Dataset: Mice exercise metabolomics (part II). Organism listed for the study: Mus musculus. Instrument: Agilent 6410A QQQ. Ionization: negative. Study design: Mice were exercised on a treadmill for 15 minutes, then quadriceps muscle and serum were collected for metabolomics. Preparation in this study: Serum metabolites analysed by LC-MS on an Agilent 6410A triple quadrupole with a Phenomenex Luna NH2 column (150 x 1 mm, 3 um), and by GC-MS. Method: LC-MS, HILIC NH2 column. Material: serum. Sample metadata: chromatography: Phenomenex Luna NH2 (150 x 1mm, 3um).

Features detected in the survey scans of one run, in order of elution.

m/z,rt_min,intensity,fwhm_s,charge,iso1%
352.861,22.00,9.7e2,38,-,-
500.841,22.03,7.4e2,36,-,-
171.141,22.05,7.2e2,10,-,-
335.904,22.06,2.0e3,32,-,-
332.921,22.06,1.5e3,48,-,-
176.048,22.06,1.4e3,53,-,-
177.041,22.06,8.1e2,23,-,-
456.829,22.06,6.9e2,12,-,-
272.887,22.08,1.7e3,52,-,-
257.821,22.08,1.4e3,32,-,-
276.935,22.08,1.3e3,49,-,-
219.848,22.08,9.8e2,22,-,-
997.014,22.10,7.4e2,68,-,-
461.273,22.11,7.0e2,24,-,-
274.881,22.13,1.4e3,9,-,-
157.125,22.15,1.4e3,4,-,-
299.824,22.15,1.3e3,51,-,-
503.278,22.16,1.2e3,26,-,-
191.022,22.16,1.1e3,63,-,-
274.885,22.18,1.1e3,28,-,-
294.893,22.18,7.9e2,39,-,-
366.890,22.20,1.7e3,67,-,-
115.079,22.20,1.2e3,75,-,-
313.909,22.20,1.2e3,21,-,-
289.914,22.21,1.2e3,7,-,-
518.849,22.21,1.0e3,24,-,-
261.061,22.21,8.1e2,9,-,-
211.934,22.21,8.1e2,26,-,-
186.977,22.21,7.3e2,45,-,-
177.046,22.21,6.9e2,12,-,-
313.912,22.23,1.3e3,37,-,-
268.904,22.23,9.3e2,74,-,-
156.952,22.23,7.5e2,9,-,-
171.142,22.23,7.3e2,10,-,-
398.866,22.25,9.0e2,59,-,-
116.963,22.25,7.6e2,25,-,-
283.268,22.26,1.5e3,24,-,-
249.043,22.26,1.2e3,7,-,-
397.869,22.26,1.1e3,42,-,-
329.929,22.26,9.8e2,5,-,-
475.849,22.28,7.6e2,8,-,-
134.896,22.28,7.3e2,21,-,-
414.877,22.30,1.2e3,101,-,-
256.237,22.30,7.5e2,7,-,-
209.066,22.30,7.3e2,17,-,-
248.976,22.31,1.3e3,48,-,-
503.284,22.33,8.9e2,19,-,-
257.928,22.35,2.2e3,16,-,-
289.910,22.35,1.1e3,7,-,-
261.059,22.36,1.2e3,8,-,-
160.845,22.38,1.6e3,30,-,-
208.075,22.38,9.0e2,30,-,-
329.926,22.38,8.9e2,25,-,-
198.956,22.41,1.2e3,36,-,-
276.936,22.41,1.0e3,20,-,-
518.851,22.43,9.0e2,8,-,-
171.143,22.43,7.4e2,10,-,-
261.063,22.46,9.8e2,12,-,-
318.890,22.46,8.8e2,96,-,-
209.071,22.46,7.5e2,12,-,-
350.862,22.46,7.2e2,23,-,-
174.959,22.48,2.2e3,51,-,-
293.893,22.48,9.5e2,14,-,-
209.938,22.50,1.5e3,5,-,-
331.921,22.50,1.0e3,35,-,-
398.866,22.50,8.9e2,22,-,-
199.809,22.51,1.1e3,45,-,-
380.908,22.51,1.1e3,48,-,-
289.913,22.51,1.1e3,21,-,-
193.057,22.51,8.0e2,10,-,-
214.917,22.53,1.8e3,96,-,-
274.882,22.53,1.1e3,6,-,-
503.275,22.53,9.7e2,13,1,51
116.965,22.53,9.4e2,14,-,-
294.889,22.53,8.3e2,9,-,-
489.284,22.53,7.7e2,11,-,-
335.906,22.55,1.8e3,21,-,-
439.875,22.55,8.1e2,10,-,-
311.912,22.56,1.6e3,54,-,-
155.950,22.56,1.4e3,42,-,-
186.975,22.56,9.7e2,4,-,-
176.048,22.58,1.2e3,9,-,-
456.832,22.58,7.3e2,28,-,-
517.858,22.60,7.6e2,11,-,-
287.914,22.61,2.1e3,16,-,-
174.063,22.61,7.1e2,58,-,-
521.984,22.63,1.8e3,11,-,-
196.907,22.63,1.5e3,22,-,-
534.811,22.63,1.2e3,61,-,-
197.042,22.63,8.9e2,8,-,-
230.921,22.63,7.5e2,31,-,-
156.949,22.65,9.8e2,30,-,-
372.974,22.65,8.6e2,34,-,-
441.872,22.65,7.6e2,23,-,-
219.852,22.66,9.0e2,12,-,-
285.106,22.66,8.8e2,7,-,-
259.924,22.68,1.9e3,94,-,-
260.923,22.68,1.5e3,50,-,-
318.891,22.68,8.3e2,23,-,-
219.847,22.68,7.5e2,8,-,-
